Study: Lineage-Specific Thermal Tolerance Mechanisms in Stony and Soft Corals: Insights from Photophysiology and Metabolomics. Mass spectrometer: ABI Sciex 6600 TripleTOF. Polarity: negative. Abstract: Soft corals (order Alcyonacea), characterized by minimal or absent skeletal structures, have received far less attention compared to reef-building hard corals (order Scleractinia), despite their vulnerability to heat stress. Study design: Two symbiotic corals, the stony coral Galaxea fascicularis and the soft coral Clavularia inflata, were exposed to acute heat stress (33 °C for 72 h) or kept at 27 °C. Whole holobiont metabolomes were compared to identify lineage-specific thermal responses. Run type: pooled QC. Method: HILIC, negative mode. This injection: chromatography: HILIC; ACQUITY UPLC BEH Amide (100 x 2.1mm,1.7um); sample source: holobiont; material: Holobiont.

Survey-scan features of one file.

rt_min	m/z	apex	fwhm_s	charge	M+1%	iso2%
8.31	632.192	9.7e3	3	2	52	-
8.31	662.202	2.5e3	2	2	69	-
8.39	959.301	2.5e3	3	1	33	-
8.49	338.891	3.6e3	44	-	-	-
8.86	267.144	3.3e3	86	-	-	-
9.06	439.108	2.7e3	75	-	-	-
9.25	78.959	6.7e3	89	-	-	-
9.25	236.990	5.0e3	113	1	25	-
9.41	517.085	2.2e3	68	-	-	-
9.69	337.902	1.5e4	18	-	-	-
9.69	339.901	7.5e3	11	1	10	-
9.70	313.928	3.4e3	9	-	-	-
9.70	155.946	3.2e3	9	-	-	-
9.70	173.956	3.1e3	9	-	-	-
9.71	154.946	3.2e4	13	-	-	-
9.71	310.899	4.7e3	6	-	-	-
9.71	174.953	3.5e3	80	-	-	-
9.71	156.943	2.7e3	22	-	-	-
9.71	233.922	2.6e3	9	-	-	-
9.72	172.957	3.1e4	15	-	-	-
9.72	232.923	1.8e4	11	-	-	-
9.72	136.936	9.6e3	14	-	-	-
9.72	560.871	3.9e3	23	-	-	-
9.72	274.880	3.1e3	10	-	-	-
9.72	234.920	2.7e3	9	-	-	-
9.73	194.905	2.7e4	126	-	-	-
9.73	292.889	1.2e4	10	-	-	-
9.73	195.904	4.1e3	121	-	-	-
9.73	176.894	2.6e3	119	-	-	-
9.74	166.982	5.0e3	66	-	-	-
9.74	196.992	3.9e3	11	1	12	-
9.74	286.911	2.7e3	11	-	-	-
9.76	196.903	2.4e3	115	-	-	-
9.77	208.933	2.6e3	14	-	-	-
9.80	273.883	2.4e3	82	-	-	-
9.87	338.894	3.3e3	22	-	-	-
9.89	336.896	1.7e4	23	-	-	-
9.89	257.923	2.9e3	6	-	-	-
9.90	396.862	4.1e3	17	-	-	-
9.91	339.898	2.2e3	6	-	-	-
9.95	272.881	1.1e4	41	-	-	-
9.97	335.900	3.7e3	18	-	-	-
10.02	358.878	4.3e3	19	-	-	-
10.05	340.923	2.2e3	9	-	-	-
10.07	440.869	4.1e3	17	-	-	-
10.25	440.864	2.3e3	2	-	-	-
10.30	258.920	1.7e4	49	-	-	-
10.30	339.925	1.6e4	53	1	22	-
10.30	257.924	4.9e3	39	-	-	-
10.30	380.903	4.3e3	28	-	-	-
10.30	259.920	3.3e3	40	-	-	-
10.30	330.916	2.2e3	21	-	-	-
10.30	260.917	2.5e3	22	-	-	-
10.30	312.907	2.2e3	30	-	-	-
10.34	300.967	3.6e3	43	-	-	-
10.34	440.869	3.3e3	11	-	-	-
10.35	249.756	4.9e3	9	-	-	-
10.35	341.924	2.4e3	18	-	-	-
10.38	338.928	4.3e3	11	-	-	-
10.38	232.923	3.2e3	19	-	-	-
10.38	280.901	2.7e3	14	-	-	-
10.38	318.887	2.3e3	3	1	24	-
10.41	262.986	2.1e3	59	-	-	-
10.41	276.930	2.2e3	22	-	-	-
10.42	343.896	3.7e3	33	-	-	-
10.44	316.886	4.1e3	23	-	-	-
10.46	198.953	2.4e3	33	-	-	-
10.52	357.935	3.1e3	24	-	-	-
10.54	60.993	1.5e4	52	-	-	-
10.60	249.757	3.5e3	13	-	-	-
10.70	196.993	2.6e3	57	-	-	-
10.73	316.888	4.8e3	32	1	28	-
10.73	188.938	2.8e3	18	-	-	-
11.01	100.929	3.1e3	15	-	-	-
11.01	96.960	3.3e3	1	-	-	-
11.43	293.174	2.7e3	6	-	-	-
11.61	267.144	6.0e3	59	-	-	-
11.68	227.200	2.9e3	19	-	-	-
11.69	96.960	6.0e3	1	-	-	-
